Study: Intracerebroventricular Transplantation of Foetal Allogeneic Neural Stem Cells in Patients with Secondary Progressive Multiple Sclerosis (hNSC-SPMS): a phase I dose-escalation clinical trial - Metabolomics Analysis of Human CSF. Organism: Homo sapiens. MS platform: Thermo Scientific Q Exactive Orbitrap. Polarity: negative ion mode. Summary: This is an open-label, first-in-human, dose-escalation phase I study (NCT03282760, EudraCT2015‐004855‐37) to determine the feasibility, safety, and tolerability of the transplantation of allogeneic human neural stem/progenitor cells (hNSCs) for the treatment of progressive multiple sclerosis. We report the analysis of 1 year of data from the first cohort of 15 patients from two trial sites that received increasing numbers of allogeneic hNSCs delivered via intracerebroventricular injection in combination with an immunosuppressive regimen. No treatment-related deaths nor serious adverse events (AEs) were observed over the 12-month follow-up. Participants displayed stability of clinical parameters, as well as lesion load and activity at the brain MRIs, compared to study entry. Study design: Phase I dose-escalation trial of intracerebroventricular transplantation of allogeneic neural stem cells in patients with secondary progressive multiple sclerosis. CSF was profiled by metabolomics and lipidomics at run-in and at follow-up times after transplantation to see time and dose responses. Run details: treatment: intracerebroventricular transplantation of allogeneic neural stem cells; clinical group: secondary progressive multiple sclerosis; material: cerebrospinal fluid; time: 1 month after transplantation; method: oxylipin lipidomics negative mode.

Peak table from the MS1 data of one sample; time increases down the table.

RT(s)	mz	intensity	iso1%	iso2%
69	140.0581	2.9e4	-	-
69	151.0696	2.6e4	-	-
69	256.1206	2.3e4	-	-
70	263.1040	8.3e4	-	-
70	244.9975	3.6e4	-	-
70	297.2438	2.1e4	-	-
70	242.1046	2.2e4	-	-
70	137.0458	2.1e4	-	-
70	200.0824	2.0e4	-	-
70	131.0431	1.9e4	-	-
70	285.0654	2.6e4	-	-
70	171.9460	2.2e4	-	-
70	181.0612	2.0e4	-	-
70	251.1151	1.9e4	-	-
70	312.9272	1.9e4	-	-
71	158.8922	4.4e4	-	-
71	365.8883	2.5e4	-	-
71	258.9161	2.0e4	-	-
71	212.0020	2.7e4	-	-
71	228.0888	2.6e4	-	-
71	447.0642	2.2e4	-	-
71	179.0707	2.2e4	-	-
71	180.1135	2.1e4	-	-
71	584.1382	2.0e4	-	-
72	108.0554	2.3e4	-	-
72	177.1026	2.1e4	-	-
72	237.0991	2.2e4	-	-
72	250.1198	2.1e4	-	-
72	118.9315	2.0e4	-	-
72	339.9196	3.7e4	-	-
72	297.9009	2.7e4	-	-
72	213.1130	2.2e4	-	-
73	225.0074	2.8e5	-	-
73	240.0640	4.6e4	-	-
73	226.0067	4.1e4	-	-
73	227.0038	2.8e4	-	-
73	125.8987	2.7e4	-	-
73	310.9312	2.5e4	-	-
74	254.9170	2.4e4	-	-
74	197.0425	5.1e4	-	-
74	164.9562	5.0e4	-	-
74	241.0695	2.5e4	-	-
74	187.0137	3.8e4	-	-
74	150.0119	2.2e4	-	-
75	242.0554	2.4e4	-	-
75	257.1759	2.2e4	-	-
75	584.1386	2.1e4	-	-
75	226.9659	2.5e4	-	-
76	184.0972	2.9e4	-	-
76	231.9314	2.9e4	-	-
76	200.0825	2.1e4	-	-
76	149.0710	1.5e5	-	-
76	151.0867	5.6e4	-	-
76	136.8934	4.2e4	-	-
77	744.1407	2.2e4	-	-
77	585.9815	2.2e4	-	-
77	187.9412	2.1e4	-	-
77	587.9787	2.1e4	-	-
77	182.0816	3.5e4	-	-
78	110.0599	2.0e4	-	-
78	152.9776	5.7e4	-	-
78	131.0702	1.1e5	-	-
78	136.8934	4.4e4	-	-
79	250.1561	2.1e4	-	-
79	286.9698	2.2e4	-	-
79	391.0733	2.1e4	-	-
80	186.1129	1.5e5	-	-
80	249.9782	2.9e4	-	-
80	123.9453	2.1e4	-	-
80	551.1483	2.1e4	-	-
80	125.8913	1.9e4	-	-
80	207.8364	1.9e4	-	-
80	303.9889	3.7e4	-	-
80	240.9110	1.9e4	-	-
81	108.0442	6.8e4	-	-
81	396.8912	2.3e4	-	-
81	176.9978	2.1e4	-	-
81	174.0769	1.9e4	-	-
81	256.1304	1.9e4	-	-
81	183.1132	5.3e4	-	-
81	188.9486	3.9e4	-	-
82	262.1563	2.0e4	-	-
82	329.9014	4.2e4	-	-
82	144.9583	4.0e4	-	-
82	206.9723	3.7e4	-	-
82	196.8847	2.0e4	-	-
82	102.9475	5.6e4	-	-
82	236.1404	4.3e4	-	-
82	596.0105	2.5e4	-	-
82	297.2438	2.2e4	-	-
82	327.9225	2.1e4	-	-
82	323.8846	2.1e4	-	-
82	221.1292	1.9e4	-	-
83	122.0599	2.3e4	-	-
83	431.1236	2.0e4	-	-
84	261.9143	4.9e4	-	-
84	146.9376	1.7e5	-	-
84	207.9308	1.2e5	-	-
84	233.9466	3.1e4	-	-
84	326.9035	2.2e4	-	-
84	125.8985	2.1e4	-	-
85	178.9771	1.5e5	-	-
85	128.0706	3.0e4	-	-
85	257.1759	2.1e4	-	-
85	180.9119	2.1e4	-	-
86	190.9278	1.3e5	-	-
86	150.9819	3.5e4	-	-
86	225.1242	3.1e4	-	-
86	198.9359	2.5e4	-	-
86	154.9952	2.1e4	-	-
86	116.0341	1.9e4	-	-
86	209.1291	2.9e4	-	-
86	257.9137	2.3e4	-	-
87	235.9260	1.2e5	-	-
87	127.0865	2.1e5	-	-
87	163.0868	7.5e4	-	-
88	125.0709	2.0e5	-	-
88	154.0864	5.5e4	-	-
88	223.1086	2.5e4	-	-
88	180.9232	2.5e4	-	-
88	291.8846	3.0e4	-	-
88	146.0238	3.0e4	-	-
88	190.9492	2.7e4	-	-
88	584.1389	2.2e4	-	-
88	300.9995	5.1e4	-	-
88	136.8934	3.7e4	-	-
88	139.0866	2.9e4	-	-
88	302.9219	2.4e4	-	-
89	411.9589	1.3e5	18	-
89	329.9534	1.1e5	-	-
89	403.9722	3.6e4	-	-
89	248.1405	3.4e4	-	-
89	207.1135	3.2e4	-	-
89	214.0247	2.1e4	-	-
89	275.0008	2.1e4	-	-
89	164.0709	2.0e4	-	-
90	311.9429	1.2e5	-	-
90	357.9484	5.8e4	-	-
90	301.9139	4.1e4	-	-
90	150.0551	3.0e4	-	-
90	255.9528	3.0e4	-	-
90	328.9950	2.8e4	-	-
90	283.9479	2.8e4	-	-
90	271.2281	2.1e4	-	-
90	248.9095	1.9e4	-	-
90	312.9509	1.4e5	-	-
90	167.0193	1.1e5	-	-
90	315.9488	5.9e4	-	-
90	302.9957	4.8e4	-	-
90	479.9703	3.9e4	-	-
90	355.9690	3.6e4	-	-
90	284.9555	2.7e4	-	-
90	347.9197	2.2e4	-	-
90	155.0705	2.2e4	-	-
90	447.0644	2.2e4	-	-
90	237.1357	2.0e4	-	-
90	213.0253	1.8e5	-	-
90	185.0423	1.9e4	-	-
90	263.1516	1.9e4	-	-
91	210.1244	3.1e4	-	-
91	132.0656	2.8e4	-	-
91	152.9036	2.2e4	-	-
91	156.0769	2.2e4	-	-
91	447.9179	2.1e4	-	-
91	153.1024	7.3e4	-	-
91	124.0392	6.0e4	-	-
91	250.1198	2.4e4	-	-
91	246.1249	2.3e4	-	-
91	239.1400	2.0e4	-	-
92	146.0813	4.0e4	-	-
92	129.0658	3.9e4	-	-
92	140.0819	3.2e4	-	-
92	160.0871	2.3e4	-	-
92	155.8924	2.6e4	-	-
92	256.1303	2.2e4	-	-
92	177.1026	2.2e4	-	-
92	180.1135	2.2e4	-	-
92	201.1128	2.2e4	-	-
93	255.1351	2.9e4	-	-
93	222.1245	4.7e4	-	-
93	199.1083	2.0e4	-	-
93	222.0882	4.0e4	-	-
93	112.9980	2.5e4	-	-
93	213.1241	2.2e4	-	-
93	213.1130	2.0e4	-	-
93	164.0709	1.9e4	-	-
94	155.0817	1.3e5	-	-
94	266.1512	2.1e4	-	-
94	326.9035	1.9e4	-	-
94	126.0549	1.5e5	-	-
94	185.0925	3.1e4	-	-
94	179.0707	2.3e4	-	-
95	184.1085	2.0e4	-	-
95	241.1193	3.8e4	-	-
95	231.9674	1.9e4	-	-
96	165.0660	8.9e4	-	-
96	143.0815	3.4e4	-	-
96	132.0444	2.4e4	-	-
96	287.9417	2.1e4	-	-
96	181.0720	2.1e4	-	-
97	143.0452	9.4e4	-	-
97	196.8942	3.5e4	-	-
97	264.1355	2.2e4	-	-
97	138.0550	1.2e5	-	-
97	153.0660	9.7e4	-	-
97	208.1087	7.2e4	-	-
97	179.0819	6.9e4	-	-
97	447.0826	2.1e4	-	-
98	223.1197	2.9e4	-	-
98	114.0741	2.3e4	-	-
98	198.0879	3.9e4	-	-
98	164.9303	3.3e4	-	-
98	238.1197	2.5e4	-	-
98	175.0869	2.5e4	-	-
98	250.1560	1.9e4	-	-
98	235.1200	5.8e4	-	-
98	131.0604	4.9e4	-	-
98	181.8968	3.0e4	-	-
98	211.1084	2.8e4	-	-
98	158.0351	2.5e4	-	-
98	116.0341	2.3e4	-	-
98	263.1516	2.1e4	-	-
98	118.9315	2.1e4	-	-
99	195.0770	3.3e4	-	-
99	365.8882	1.9e4	-	-
99	257.1757	2.1e4	-	-
99	152.9036	2.0e4	-	-
99	180.9119	1.9e4	-	-
99	145.0761	1.9e4	-	-
100	206.0931	9.5e4	-	-
100	138.0662	9.2e4	-	-
100	187.0064	5.8e4	-	-
100	168.1134	5.0e4	-	-
100	191.0820	3.5e4	-	-
100	172.0971	2.6e4	-	-
100	263.1152	2.0e4	-	-
100	164.0708	1.9e4	-	-
100	183.0768	6.9e4	-	-
100	233.1043	5.5e4	-	-
100	234.1247	3.7e4	-	-
100	209.1041	3.6e4	-	-
100	138.0298	3.1e4	-	-
100	163.0505	2.5e4	-	-
100	136.8934	3.4e4	-	-
100	155.9019	2.2e4	-	-
100	150.0119	2.1e4	-	-
101	197.0926	5.7e4	-	-
101	224.1038	3.7e4	-	-
101	202.1080	2.8e4	-	-
101	152.0819	4.5e4	-	-
101	122.0236	2.3e4	-	-
101	391.0731	2.2e4	-	-
102	135.0553	8.8e4	-	-
102	209.0928	2.9e4	-	-
102	167.0818	1.0e5	-	-
102	170.0815	2.4e4	-	-
102	237.1356	2.0e4	-	-
103	170.0927	4.5e4	-	-
103	204.0774	3.5e4	-	-
103	297.9009	2.4e4	-	-
103	196.0722	2.3e4	-	-
103	231.9674	2.0e4	-	-
103	307.8560	2.8e4	-	-
103	229.0685	2.5e4	-	-
103	202.9643	2.3e4	-	-
103	271.2281	2.1e4	-	-
103	135.0189	1.9e4	-	-
103	214.0983	1.9e4	-	-
103	119.0336	7.0e4	-	-
103	111.0551	5.7e4	-	-
103	236.1040	4.5e4	-	-
103	157.0610	4.1e4	-	-
103	171.0767	4.1e4	-	-
103	151.0391	3.2e4	-	-
103	172.0508	2.6e4	-	-
103	208.0724	2.2e4	-	-
103	173.0713	2.1e4	-	-
104	141.0659	8.9e4	-	-
104	180.0772	7.6e4	-	-
104	181.0975	7.3e4	-	-
104	159.8929	6.7e4	-	-
104	207.0884	4.5e4	-	-
104	210.0881	3.5e4	-	-
104	191.0567	3.4e4	-	-
104	141.0295	2.9e4	-	-
104	104.0421	2.8e4	-	-
104	260.1154	2.8e4	-	-
104	237.0992	2.7e4	-	-
104	217.0726	2.2e4	-	-
104	248.1153	2.1e4	-	-
104	168.0770	7.0e4	-	-
104	183.9122	3.1e4	-	-
104	195.0882	2.6e4	-	-
104	181.0720	2.0e4	-	-
104	167.0455	1.9e4	-	-
104	197.9019	1.9e4	-	-
105	235.9444	9.7e4	-	-
105	179.9356	7.0e4	-	-
105	744.1406	2.1e4	-	-
105	136.0157	2.0e4	-	-
105	147.0554	7.2e4	-	-
105	145.9298	3.4e4	-	-
105	169.0974	6.8e4	-	-
105	257.9136	2.4e4	-	-
106	310.8545	3.0e4	-	-
106	137.0457	2.5e4	-	-
106	181.0612	2.3e4	-	-
106	309.8566	2.1e4	-	-
106	129.0294	2.0e4	-	-
106	199.1083	2.0e4	-	-
106	192.0773	6.8e4	-	-
106	228.0888	2.9e4	-	-
106	117.0446	2.7e4	-	-
106	159.0556	2.0e4	-	-
106	205.0726	3.3e4	-	-
106	136.8931	3.3e4	-	-
106	168.0658	2.6e4	-	-
106	281.9501	2.2e4	-	-
107	162.0664	1.3e5	-	-
107	166.0977	9.7e4	-	-
107	182.0928	8.2e4	-	-
107	253.9551	5.5e4	-	-
107	161.8932	4.5e4	-	-
107	246.0997	2.1e4	-	-
107	188.0571	2.0e4	-	-
107	239.9030	4.8e4	-	-
107	213.0885	2.3e4	-	-
108	194.0929	1.2e5	-	-
108	221.1041	6.1e4	-	-
108	274.1314	2.7e4	-	-
108	327.9742	1.9e4	-	-
108	247.1200	5.3e4	-	-
108	230.1044	4.2e4	-	-
108	251.1150	3.1e4	-	-
108	212.1038	3.0e4	-	-
108	118.9650	2.8e4	-	-
108	190.0616	2.7e4	-	-
108	122.0712	2.7e4	-	-
108	180.9232	2.5e4	-	-
108	270.1362	2.1e4	-	-
108	281.9685	1.9e4	-	-
108	192.9282	8.1e4	-	-
108	196.1086	6.6e4	-	-
108	220.1089	6.3e4	-	-
108	218.0932	3.7e4	-	-
108	249.1357	3.5e4	-	-
108	176.0458	2.7e4	-	-
108	205.0978	2.5e4	-	-
108	131.0431	2.4e4	-	-
109	118.0398	9.5e4	-	-
109	154.0500	3.1e4	-	-
109	117.0588	2.2e4	-	-
109	200.0824	2.2e4	-	-
109	161.0712	4.2e4	-	-
109	245.1041	3.7e4	-	-
109	232.1090	3.3e4	-	-
109	199.0619	2.6e4	-	-
109	149.0539	2.3e4	-	-
109	173.0712	2.1e4	-	-
109	209.0787	2.1e4	-	-
109	170.0716	1.9e4	-	-
110	105.0445	8.4e4	-	-
110	154.0976	4.5e4	-	-
110	136.8922	3.3e4	-	-
110	242.1045	2.9e4	-	-
110	174.0774	2.6e4	-	-
110	188.0571	2.1e4	-	-
110	146.9602	1.7e5	-	-
110	213.0772	3.2e4	-	-
110	212.0936	2.7e4	-	-
110	175.8609	2.6e4	-	-
110	169.0506	2.5e4	-	-
110	210.0780	2.2e4	-	-
110	196.0622	1.9e4	-	-
110	158.0714	4.4e4	-	-
110	202.0729	4.3e4	-	-
110	129.0447	3.0e4	-	-
110	121.0589	2.8e4	-	-
110	206.0819	2.4e4	-	-
110	177.1025	2.2e4	-	-
110	133.0589	1.9e4	-	-
111	156.0558	5.2e4	-	-
111	198.0780	3.9e4	-	-
111	180.1135	2.3e4	-	-
111	226.9660	2.1e4	-	-
111	123.0552	2.2e5	-	-
111	121.0507	1.5e5	-	-
111	176.0822	1.2e5	-	-
111	157.0511	1.1e5	-	-
111	174.0665	7.8e4	-	-
111	229.1091	7.6e4	-	-
111	202.0981	5.6e4	-	-
111	142.0400	4.2e4	-	-
111	165.0773	3.9e4	-	-
111	204.0887	2.8e4	-	-
111	256.1205	2.8e4	-	-
111	165.0548	2.7e4	-	-
111	186.0666	2.4e4	-	-
111	143.0351	2.1e4	-	-
112	150.0663	3.0e5	-	-
